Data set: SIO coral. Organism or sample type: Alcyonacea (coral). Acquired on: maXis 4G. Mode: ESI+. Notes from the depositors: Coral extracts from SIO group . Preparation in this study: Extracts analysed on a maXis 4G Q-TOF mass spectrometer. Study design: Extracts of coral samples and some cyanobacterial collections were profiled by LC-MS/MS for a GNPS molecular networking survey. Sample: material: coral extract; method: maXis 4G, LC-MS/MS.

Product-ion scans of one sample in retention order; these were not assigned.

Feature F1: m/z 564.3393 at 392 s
119.060  43; 123.114  35; 134.095  168; 156.077  58; 202.083  149; 204.089  39; 236.198  151; 264.193  44; 268.114  36; 279.169  38; 280.130  46; 281.132  40; 287.752  40; 301.150  62; 304.188  528; 305.193  191; 306.191  49; 317.224  32; 341.144  36; 419.265  45; 440.211  66; 444.252  36; 447.263  164; 447.321  39; 448.262  106; 465.275  40; 466.282  67; 564.340  999

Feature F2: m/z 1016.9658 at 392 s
150.035  132; 151.039  132; 152.026  75; 221.988  75; 387.061  73; 409.059  90; 411.045  77; 445.024  163; 447.022  246; 448.992  118; 449.021  100; 459.013  90; 481.007  269; 483.003  277; 484.005  96; 484.998  128; 486.993  90; 516.936  79; 516.981  366; 517.986  226; 518.976  999; 519.981  264; 520.972  828; 521.977  191; 522.057  87; 522.972  195; 524.969  138; 564.350  114

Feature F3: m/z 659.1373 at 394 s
134.099  106; 185.046  78; 199.056  89; 220.040  85; 224.035  165; 341.129  74; 349.027  108; 350.030  103; 380.101  74; 422.114  999; 423.122  310; 424.111  266; 426.108  85; 427.098  68; 438.099  85; 438.220  74; 493.240  99; 519.083  93; 551.107  148; 552.108  91; 553.101  110; 621.141  237; 622.151  93; 623.158  237; 625.157  167; 656.903  76; 657.119  135; 659.137  589

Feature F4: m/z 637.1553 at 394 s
138.033  40; 162.011  62; 166.030  264; 182.027  94; 184.040  999; 185.044  104; 186.039  120; 196.043  49; 198.056  621; 199.063  64; 201.039  94; 202.051  219; 203.054  80; 216.051  54; 216.068  100; 436.112  134; 437.116  67; 438.097  107; 442.095  44; 565.352  42; 601.180  40; 602.181  42; 616.291  50; 621.136  72; 623.135  65; 635.143  47; 637.154  358

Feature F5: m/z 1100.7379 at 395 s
134.097  35; 233.164  23; 236.198  22; 254.209  14; 261.159  35; 279.167  27; 282.200  11; 381.272  10; 429.285  12; 443.291  20; 447.261  13; 514.361  116; 515.363  41; 542.357  440; 543.361  162; 544.364  38; 559.384  104; 560.388  26; 561.393  13; 561.834  11; 564.340  999; 565.341  111

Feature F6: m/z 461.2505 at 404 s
114.100  60; 115.096  65; 134.091  83; 143.025  47; 157.106  71; 179.002  39; 188.052  99; 194.136  73; 207.001  58; 219.092  96; 281.100  434; 282.099  58; 384.192  67; 461.250  999

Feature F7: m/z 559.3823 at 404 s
112.073  78; 134.097  374; 135.095  51; 180.100  84; 211.153  69; 233.164  67; 234.163  102; 236.203  123; 237.203  86; 268.195  53; 279.168  106; 301.150  51; 307.141  57; 308.139  80; 325.155  49; 425.278  123; 428.287  49; 514.365  88; 515.368  90; 542.292  51; 542.358  999; 543.359  386; 544.360  61

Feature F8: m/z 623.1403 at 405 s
105.000  55; 113.041  53; 121.099  145; 140.053  496; 142.060  53; 154.030  86; 158.060  111; 158.079  75; 164.018  75; 182.027  465; 183.026  60; 184.030  55; 186.058  908; 187.061  181; 199.000  63; 200.037  493; 201.038  87; 304.188  87; 309.148  53; 309.169  67; 385.092  75; 386.096  67; 403.102  140; 475.983  51; 540.004  84; 564.338  87; 588.161  77; 623.137  999

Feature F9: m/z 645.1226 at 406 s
200.065  46; 223.013  78; 315.168  48; 333.180  44; 380.109  94; 382.096  48; 388.120  138; 389.135  46; 424.094  999; 425.094  225; 426.043  42; 426.091  373; 427.091  74; 607.119  46; 609.081  50; 609.148  336; 610.144  168; 611.149  134; 645.123  548

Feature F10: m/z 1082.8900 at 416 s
219.975  41; 443.011  126; 445.006  114; 447.005  71; 458.993  49; 478.990  222; 479.994  39; 480.987  185; 481.993  73; 482.982  90; 514.961  277; 515.966  49; 516.962  386; 517.965  87; 518.957  231; 519.965  41; 520.957  72; 550.867  43; 550.941  548; 551.942  161; 552.941  999; 553.939  218; 554.935  707; 555.056  42; 555.103  129; 555.937  215; 556.932  181; 557.095  56

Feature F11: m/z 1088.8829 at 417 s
183.996  67; 443.012  68; 444.016  65; 445.007  121; 447.004  108; 478.989  89; 479.080  62; 480.986  172; 481.987  111; 482.980  161; 514.964  85; 516.961  360; 517.964  72; 518.958  399; 519.128  75; 520.953  136; 550.941  100; 552.939  536; 553.940  231; 554.936  999; 555.098  144; 555.937  234; 556.116  72; 556.933  570; 557.099  181; 557.933  142; 558.932  233; 559.091  67

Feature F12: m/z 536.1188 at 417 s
124.973  71; 132.975  370; 133.977  57; 134.972  403; 149.029  67; 150.035  52; 183.998  516; 185.002  81; 185.994  480; 186.999  113; 203.991  228; 205.989  167; 219.974  54; 221.972  77; 255.950  231; 257.948  999; 258.950  235; 259.944  860; 260.950  106; 261.941  124; 276.012  62; 286.993  84; 288.991  285; 289.993  61; 290.987  318; 292.983  102; 532.954  354; 533.954  159

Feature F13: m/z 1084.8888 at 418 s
183.997  76; 273.000  54; 274.994  80; 443.009  128; 445.010  141; 446.008  51; 447.007  80; 478.990  162; 479.993  50; 480.985  414; 481.988  54; 482.986  191; 483.987  65; 514.967  180; 515.972  43; 516.963  459; 517.965  153; 518.960  249; 520.958  104; 550.941  579; 551.942  174; 552.939  999; 553.940  316; 554.935  919; 555.110  89; 555.940  327; 556.936  376; 557.933  91

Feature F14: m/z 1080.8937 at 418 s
272.999  134; 275.005  56; 387.055  47; 443.009  199; 444.010  68; 445.006  142; 478.988  414; 479.994  83; 480.987  416; 481.989  88; 482.981  97; 514.919  74; 514.964  308; 515.965  106; 516.961  297; 517.965  59; 518.957  207; 519.966  48; 520.952  67; 550.941  798; 551.946  128; 552.939  999; 553.943  155; 554.936  540; 555.102  60; 555.939  140; 556.934  105; 659.192  50

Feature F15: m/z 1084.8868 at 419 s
215.038  93; 257.945  50; 272.997  146; 443.009  150; 444.024  50; 445.007  193; 446.005  84; 447.006  50; 478.984  170; 479.984  81; 480.985  326; 482.979  127; 514.969  99; 515.966  88; 516.960  289; 517.966  116; 518.959  320; 520.955  92; 550.944  444; 551.945  164; 552.939  999; 553.940  250; 554.936  834; 555.937  127; 556.932  292; 557.104  58; 557.935  101; 558.933  72

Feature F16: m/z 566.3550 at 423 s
125.133  54; 134.095  256; 135.101  104; 156.082  66; 202.085  227; 203.088  83; 238.213  137; 301.150  62; 306.204  338; 307.206  90; 308.201  50; 327.210  42; 351.192  50; 424.222  57; 440.217  90; 449.274  184; 450.248  48; 450.285  106; 455.147  62; 467.282  57; 468.289  106; 566.356  999

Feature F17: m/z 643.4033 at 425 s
157.098  32; 201.042  55; 203.046  29; 241.074  23; 325.202  73; 326.199  41; 341.178  999; 342.180  211; 343.183  51; 347.195  22; 359.189  181; 360.189  53; 361.189  19; 426.101  19

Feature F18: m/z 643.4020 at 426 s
181.121  20; 199.078  14; 229.072  16; 233.052  21; 269.102  16; 325.198  80; 326.200  26; 341.176  999; 341.262  27; 342.179  253; 343.190  60; 344.174  20; 359.187  130; 360.192  47; 361.181  14; 382.199  14; 439.308  19; 641.403  15

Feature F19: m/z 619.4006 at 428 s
190.010  55; 200.026  54; 215.142  55; 315.093  55; 317.184  42; 325.197  95; 335.189  55; 341.179  999; 342.125  52; 342.180  502; 343.187  82; 344.192  80; 345.162  43; 359.186  150; 359.269  55; 360.192  58; 539.972  57; 559.388  42; 617.392  67

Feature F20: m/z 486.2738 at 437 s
147.116  86; 303.234  74; 448.282  51; 486.275  999

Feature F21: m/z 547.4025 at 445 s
149.023  23; 277.171  16; 293.126  18; 293.179  330; 293.229  21; 294.182  44; 295.208  34; 299.193  34; 303.827  24; 311.022  23; 311.135  26; 311.188  681; 311.324  16; 312.190  143; 313.187  22; 313.226  20; 314.195  22; 314.230  41; 320.222  26; 321.124  28; 329.111  22; 329.198  999; 330.203  186; 331.221  24; 333.196  16; 347.197  20; 498.660  23; 547.406  161

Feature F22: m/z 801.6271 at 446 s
293.123  22; 293.177  230; 293.247  16; 294.180  45; 311.188  679; 311.243  17; 311.329  22; 311.372  16; 312.190  149; 313.189  22; 315.180  23; 329.198  999; 330.201  151; 331.203  33; 347.206  21; 352.214  26; 547.402  735; 548.406  192; 549.405  85; 552.401  17

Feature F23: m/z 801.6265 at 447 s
203.101  26; 264.105  29; 293.177  250; 294.179  60; 311.112  22; 311.188  715; 311.264  24; 312.190  210; 315.196  23; 329.199  999; 330.201  204; 331.206  48; 352.218  40; 355.196  25; 462.236  28; 547.403  602; 547.494  21; 548.408  331; 549.407  79; 550.401  32; 551.396  32

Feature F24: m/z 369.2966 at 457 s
288.232  92; 293.184  62; 311.191  55; 329.168  72; 367.166  58; 367.231  74; 369.296  999

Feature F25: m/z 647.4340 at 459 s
263.099  73; 327.196  97; 343.139  71; 343.192  999; 344.199  170; 345.194  57; 349.212  52; 361.203  485; 362.212  225; 403.255  55

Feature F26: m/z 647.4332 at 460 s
327.220  39; 343.120  75; 343.193  999; 344.141  41; 344.198  207; 345.200  26; 361.125  45; 361.204  567; 362.206  117; 363.266  28; 393.310  26

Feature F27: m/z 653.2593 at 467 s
463.215  64; 464.261  64; 466.231  51; 493.216  71; 494.224  79; 507.203  169; 508.213  110; 517.221  110; 518.229  99; 521.248  106; 522.263  96; 523.236  68; 524.238  102; 537.252  82; 538.259  120; 549.250  117; 550.250  94; 551.230  76; 552.234  53; 564.235  56; 566.251  911; 567.255  325; 568.257  77; 576.226  60; 592.224  54; 593.236  53; 651.222  56; 653.259  999

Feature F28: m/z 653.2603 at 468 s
205.154  88; 257.137  76; 349.211  99; 422.129  83; 463.252  113; 464.252  104; 465.230  104; 493.223  81; 507.209  339; 508.206  198; 517.224  81; 518.227  166; 519.202  99; 522.260  81; 523.248  173; 526.231  104; 537.247  122; 538.253  171; 548.240  152; 549.241  175; 550.245  95; 551.244  134; 564.236  185; 566.252  752; 567.253  584; 568.259  180; 608.246  88; 653.257  999

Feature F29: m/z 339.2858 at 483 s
338.100  49; 339.237  136; 339.285  999

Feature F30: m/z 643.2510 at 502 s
129.067  16; 357.207  24; 387.195  29; 641.233  291; 641.419  25; 643.251  999

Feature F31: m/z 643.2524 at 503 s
570.234  7; 584.234  7; 628.230  7; 630.225  5; 631.250  5; 641.235  113; 643.251  999

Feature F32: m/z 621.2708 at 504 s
487.208  9; 488.220  14; 489.224  12; 490.232  13; 501.228  35; 502.233  15; 503.242  24; 504.247  8; 518.230  12; 519.237  20; 520.243  11; 533.253  25; 534.256  18; 546.224  16; 547.232  34; 548.235  12; 559.232  22; 561.249  360; 562.252  114; 563.253  20; 575.226  8; 589.241  12; 593.273  10; 606.244  53; 607.249  20; 608.249  9; 619.255  38; 621.270  999

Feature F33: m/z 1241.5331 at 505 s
619.174  13; 619.251  85; 620.210  10; 620.259  17; 621.062  11; 621.108  15; 621.270  999; 621.360  16; 622.179  15; 622.272  382; 623.276  101; 624.282  11; 643.246  23; 644.258  12; 645.260  11; 677.190  18; 679.198  12

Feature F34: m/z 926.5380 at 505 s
267.065  18; 319.916  19; 641.241  74; 642.229  19; 643.252  999; 644.255  377; 645.261  84; 645.599  12; 921.724  19; 922.006  107; 923.015  41; 924.016  31

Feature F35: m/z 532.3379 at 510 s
155.099  47; 234.153  45; 450.339  67; 461.262  69; 472.315  78; 473.317  125; 489.255  94; 507.266  94; 515.240  85; 516.245  58; 516.317  74; 532.339  999

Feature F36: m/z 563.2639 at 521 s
173.133  37; 181.043  36; 242.280  36; 405.206  31; 461.236  47; 462.234  75; 463.242  57; 475.211  41; 476.210  30; 489.231  53; 490.230  27; 491.221  30; 493.256  36; 505.214  58; 506.227  36; 508.276  33; 520.242  185; 521.255  32; 533.213  30; 533.757  37; 535.266  314; 536.271  98; 537.261  68; 547.246  40; 548.236  191; 549.245  82; 561.246  30; 563.264  999

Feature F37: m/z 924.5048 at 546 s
135.973  49; 366.235  67; 367.235  32; 432.200  67; 433.203  61; 434.190  47; 506.285  48; 532.006  47; 677.982  57; 775.330  32; 775.457  132; 776.458  49; 790.004  52; 793.421  55; 919.821  49; 922.008  999; 924.505  100

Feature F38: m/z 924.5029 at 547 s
360.323  78; 477.106  57; 494.861  82; 517.259  71; 549.169  69; 597.724  69; 647.252  61; 677.972  76; 775.453  94; 789.988  121; 922.011  999; 922.115  108; 922.218  49; 922.609  47

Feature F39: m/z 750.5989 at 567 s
117.091  52; 171.003  46; 189.017  76; 190.014  79; 301.092  38; 301.143  149; 360.325  31; 413.265  999; 413.664  39; 414.270  419; 415.262  93; 416.260  59

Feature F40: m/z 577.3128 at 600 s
123.120  53; 433.209  74; 435.252  70; 436.256  70; 447.217  70; 461.117  35; 461.230  117; 462.229  60; 506.230  52; 507.274  120; 520.245  33; 534.261  52; 535.196  54; 535.270  638; 536.271  271; 537.272  66; 549.319  70; 577.313  999

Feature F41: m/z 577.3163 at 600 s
180.045  32; 270.110  23; 433.236  41; 434.250  57; 435.252  88; 437.265  24; 447.218  135; 448.217  34; 461.195  41; 461.236  70; 462.240  83; 463.289  28; 478.244  35; 491.210  26; 506.231  47; 507.272  276; 508.281  115; 517.256  65; 535.270  912; 535.558  47; 536.273  396; 537.272  59; 538.278  24; 549.322  50; 550.322  41; 563.292  36; 563.524  30; 577.315  999

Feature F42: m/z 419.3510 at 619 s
125.061  122; 141.054  43; 149.052  59; 153.055  999; 154.055  290; 162.089  61; 167.053  81; 419.349  422

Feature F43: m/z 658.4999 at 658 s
133.063  65; 151.074  113; 161.058  302; 179.069  338; 180.076  68; 189.053  122; 197.078  98; 207.065  416; 208.070  62; 225.075  999; 226.074  147; 243.085  117; 337.195  78; 355.210  156; 377.194  84; 432.235  85; 434.255  67; 467.330  111; 468.338  66; 489.312  164; 544.354  94; 546.373  113; 547.374  68; 549.339  93; 601.443  175; 602.440  94; 656.486  120; 658.498  296

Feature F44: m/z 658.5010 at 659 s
133.065  96; 161.059  111; 162.061  66; 179.069  193; 189.052  134; 197.081  115; 207.064  312; 208.065  76; 225.076  597; 226.079  155; 243.088  102; 293.175  76; 337.200  74; 355.212  100; 356.207  91; 377.190  74; 434.249  200; 467.342  155; 489.317  159; 490.311  55; 544.360  66; 546.376  402; 547.388  72; 549.338  144; 579.464  55; 601.440  104; 656.471  93; 658.500  999

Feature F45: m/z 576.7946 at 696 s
226.329  70; 270.382  999; 270.435  64; 271.386  392; 310.473  54; 354.520  225; 355.522  62; 545.756  50; 576.796  559

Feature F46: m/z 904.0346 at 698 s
494.526  42; 503.507  316; 504.509  84; 521.524  149; 522.528  65; 537.527  281; 538.537  514; 539.541  155; 540.541  50; 547.527  46; 565.540  389; 566.541  264; 567.552  65; 579.562  72; 580.562  45; 581.578  112; 582.581  63; 606.562  89; 607.570  240; 608.575  130; 624.584  58; 625.589  643; 626.596  237; 627.598  41; 800.976  35; 886.014  99; 887.012  36; 904.034  999

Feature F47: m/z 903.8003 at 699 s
477.388  32; 503.375  215; 504.380  76; 520.388  36; 521.389  149; 522.393  78; 537.390  356; 538.396  563; 539.401  245; 540.403  34; 547.374  33; 565.392  486; 566.396  210; 567.399  59; 579.411  38; 581.428  115; 582.430  31; 606.405  106; 607.413  260; 608.414  79; 624.420  60; 625.428  581; 626.432  280; 627.437  49; 800.763  26; 885.781  61; 886.783  61; 903.801  999

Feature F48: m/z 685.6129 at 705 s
175.171  6; 203.182  8; 233.237  7; 261.243  7; 279.259  8; 319.274  7; 345.317  8; 372.080  7; 417.365  7; 439.316  11; 440.319  19; 473.417  7; 495.392  8; 496.395  33; 497.401  18; 498.398  8; 533.454  9; 551.468  8; 552.472  14; 553.476  9; 608.560  8; 664.632  8; 665.630  22; 666.594  7; 666.637  12; 671.596  7; 683.432  7; 685.613  999

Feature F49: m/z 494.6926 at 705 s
242.351  103; 270.387  93; 494.691  999

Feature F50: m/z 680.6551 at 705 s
229.200  37; 302.775  44; 319.283  40; 327.164  32; 383.192  38; 383.237  65; 439.316  436; 440.321  219; 441.350  35; 442.327  43; 495.394  999; 495.498  32; 496.395  305; 497.399  146; 551.377  42; 551.472  292; 552.474  153; 553.470  68; 603.581  38; 607.481  33; 607.547  75; 608.548  87; 663.624  973; 664.627  363; 665.628  128; 666.641  34; 677.578  36; 678.586  42

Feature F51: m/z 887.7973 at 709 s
475.335  38; 476.387  34; 503.375  50; 504.375  38; 515.376  35; 516.383  35; 531.375  308; 532.379  135; 533.378  41; 536.374  46; 548.391  140; 549.393  196; 550.395  170; 558.370  29; 559.379  208; 560.377  120; 590.404  48; 591.412  999; 592.415  420; 593.420  59; 608.424  276; 609.427  450; 610.431  187; 611.428  51; 828.793  32; 869.781  102; 870.804  30; 887.798  615
